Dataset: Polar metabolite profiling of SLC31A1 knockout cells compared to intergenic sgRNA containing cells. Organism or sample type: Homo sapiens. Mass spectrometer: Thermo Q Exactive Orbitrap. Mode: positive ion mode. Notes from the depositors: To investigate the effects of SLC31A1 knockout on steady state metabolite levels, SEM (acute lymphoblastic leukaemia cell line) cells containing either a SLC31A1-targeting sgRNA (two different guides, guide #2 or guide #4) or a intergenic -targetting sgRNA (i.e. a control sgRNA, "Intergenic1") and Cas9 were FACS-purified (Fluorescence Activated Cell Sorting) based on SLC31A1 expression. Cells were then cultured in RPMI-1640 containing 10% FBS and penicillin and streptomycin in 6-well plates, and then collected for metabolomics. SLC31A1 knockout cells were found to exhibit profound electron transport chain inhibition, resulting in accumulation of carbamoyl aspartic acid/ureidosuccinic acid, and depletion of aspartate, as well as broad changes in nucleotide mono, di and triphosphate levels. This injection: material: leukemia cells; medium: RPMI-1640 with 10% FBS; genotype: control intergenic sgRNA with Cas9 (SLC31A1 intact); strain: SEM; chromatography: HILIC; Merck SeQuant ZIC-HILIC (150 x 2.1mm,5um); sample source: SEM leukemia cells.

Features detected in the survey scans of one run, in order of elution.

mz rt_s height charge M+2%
275.087 582 5.1e5 - -
279.118 582 4.3e5 - -
150.076 583 1.4e6 - -
191.102 583 1.1e6 - -
391.173 583 7.4e5 - -
298.097 583 7.4e5 - -
146.081 583 6.0e5 - -
122.071 583 4.7e5 - -
246.108 583 4.5e5 - -
212.084 583 4.0e5 - -
146.165 583 3.9e5 - -
135.102 583 2.8e5 - -
250.051 583 2.6e5 - -
405.100 583 2.4e5 - -
88.039 584 1.0e6 - -
330.129 584 9.7e5 - -
202.180 584 4.8e5 - -
243.061 584 3.1e5 - -
109.101 584 2.4e5 - -
184.004 585 1.7e6 - -
110.057 585 9.1e5 - -
234.051 585 4.8e5 - -
216.063 587 2.2e6 - -
247.140 587 4.6e5 - -
415.008 587 3.7e5 - -
263.054 588 2.2e6 - -
86.096 588 1.9e6 - -
264.047 588 1.9e6 - -
166.026 588 1.0e6 - -
328.066 588 7.0e5 - -
80.973 588 4.8e5 - -
184.089 589 1.8e6 - -
114.091 589 1.7e6 - -
184.047 589 1.6e6 - -
339.107 589 1.1e6 - -
264.054 589 9.9e5 - -
148.065 589 9.6e5 - -
71.073 589 8.8e5 - -
516.153 589 3.6e5 - -
340.027 590 1.8e6 - -
136.063 590 1.1e6 - -
156.042 590 9.9e5 - -
131.034 590 9.0e5 - -
389.120 590 6.0e5 - -
139.087 590 4.4e5 - -
131.047 590 4.4e5 - -
132.121 590 4.1e5 - -
85.028 590 4.1e5 - -
89.055 590 3.2e5 - -
124.997 590 2.5e5 - -
263.049 591 1.9e6 - -
80.973 591 7.4e5 - -
71.073 592 9.7e5 - -
140.011 592 6.6e5 - -
164.055 592 6.5e5 - -
275.039 592 6.4e5 - -
202.977 592 6.3e5 - -
277.055 592 5.1e5 - -
71.072 592 3.2e5 - -
80.049 592 3.1e5 - -
366.023 593 3.7e5 - -
126.003 593 3.6e5 - -
274.055 595 4.0e5 - -
170.058 595 4.0e5 - -
132.077 595 2.3e5 - -
184.054 596 1.3e6 - -
114.055 596 5.8e5 - -
276.107 596 4.7e5 - -
113.071 596 4.0e5 - -
90.091 596 3.7e5 - -
135.101 596 3.3e5 - -
176.103 597 2.1e6 - -
202.180 597 5.3e5 - -
206.102 597 4.4e5 - -
329.005 597 3.8e5 - -
226.071 597 2.9e5 - -
139.018 597 2.6e5 - -
203.066 598 9.7e5 - -
284.032 598 4.7e5 - -
176.092 598 4.3e5 - -
710.114 598 4.2e5 - -
688.133 599 1.7e6 1 -
203.055 599 1.1e6 - -
219.098 599 5.8e5 - -
273.072 599 4.3e5 - -
246.097 599 3.9e5 - -
158.154 599 3.6e5 - -
130.159 599 3.3e5 - -
185.044 600 2.0e6 - -
282.118 600 1.6e6 - -
118.050 600 1.5e6 - -
222.029 600 1.4e6 - -
303.118 600 3.6e5 - -
231.050 600 3.5e5 - -
239.066 600 3.2e5 - -
403.084 600 3.1e5 - -
307.113 600 2.9e5 - -
312.092 600 2.7e5 - -
528.054 600 2.4e5 - -
125.023 600 2.3e5 - -
301.103 602 4.4e5 - -
233.077 602 4.2e5 - -
164.067 602 3.6e5 - -
146.045 602 2.2e5 - -
139.055 603 1.4e6 - -
88.039 603 1.1e6 - -
264.107 603 7.5e5 - -
92.046 603 4.0e5 - -
289.054 603 3.4e5 - -
306.118 603 2.8e5 - -
213.050 603 2.5e5 - -
324.128 603 2.4e5 - -
527.051 604 1.2e6 - -
192.050 604 6.5e5 - -
404.118 604 4.7e5 - -
306.074 604 3.9e5 - -
376.026 604 3.7e5 - -
116.034 604 3.5e5 - -
343.113 604 2.8e5 - -
261.108 604 2.6e5 - -
530.055 604 2.3e5 - -
237.196 604 2.3e5 - -
272.999 604 2.2e5 - -
215.016 605 1.3e6 - -
310.113 605 1.2e6 - -
173.021 605 9.5e5 - -
224.055 605 3.6e5 - -
405.100 605 3.1e5 - -
195.003 605 2.4e5 - -
468.134 605 2.2e5 - -
279.118 606 7.8e5 - -
210.061 606 5.3e5 - -
375.090 606 3.9e5 - -
284.097 606 2.2e5 - -
84.044 607 2.1e6 - -
277.103 607 5.5e5 - -
257.077 607 5.3e5 - -
370.134 607 4.3e5 - -
366.083 607 4.0e5 - -
183.113 607 3.6e5 - -
392.287 607 3.4e5 - -
217.070 607 3.2e5 - -
298.092 607 3.2e5 - -
150.076 607 3.0e5 - -
248.113 607 2.4e5 - -
275.087 608 1.9e6 - -
214.035 608 1.2e6 - -
263.076 608 6.1e5 - -
286.103 608 4.8e5 - -
277.150 608 4.4e5 - -
192.067 608 3.2e5 - -
331.113 608 2.6e5 - -
184.006 610 8.2e5 - -
243.050 610 6.8e5 - -
284.076 610 6.3e5 - -
212.084 610 4.0e5 - -
146.081 610 2.4e5 - -
213.123 610 2.2e5 - -
296.097 611 1.7e6 - -
175.071 611 7.9e5 - -
301.053 611 6.2e5 - -
254.066 611 6.1e5 - -
289.103 611 5.0e5 - -
400.243 611 3.1e5 - -
168.138 611 3.0e5 - -
324.128 611 2.4e5 - -
241.082 611 2.4e5 - -
202.071 612 1.6e6 - -
321.053 612 1.0e6 - -
489.114 612 8.2e5 - -
269.076 612 7.2e5 - -
166.127 612 7.0e5 - -
393.102 612 4.4e5 - -
279.071 612 3.2e5 - -
188.092 612 2.7e5 - -
166.016 612 2.6e5 - -
287.158 612 2.3e5 - -
187.021 613 3.5e5 - -
187.071 613 3.0e5 - -
139.018 613 2.5e5 - -
424.144 613 2.3e5 - -
141.066 613 2.2e5 - -
271.092 614 3.6e5 - -
373.124 614 2.3e5 - -
212.043 614 2.3e5 - -
166.078 615 1.9e6 - -
146.165 615 3.9e5 - -
112.039 615 3.0e5 - -
242.066 616 1.7e6 1 -
773.150 616 7.9e5 - -
246.059 616 4.9e5 - -
194.045 616 4.0e5 - -
630.069 616 3.8e5 - -
213.094 616 3.6e5 - -
245.113 618 2.2e6 1 -
608.088 618 1.9e6 1 -
394.134 618 1.2e6 1 -
339.120 618 5.9e5 - -
74.023 618 4.5e5 - -
360.139 618 4.0e5 - -
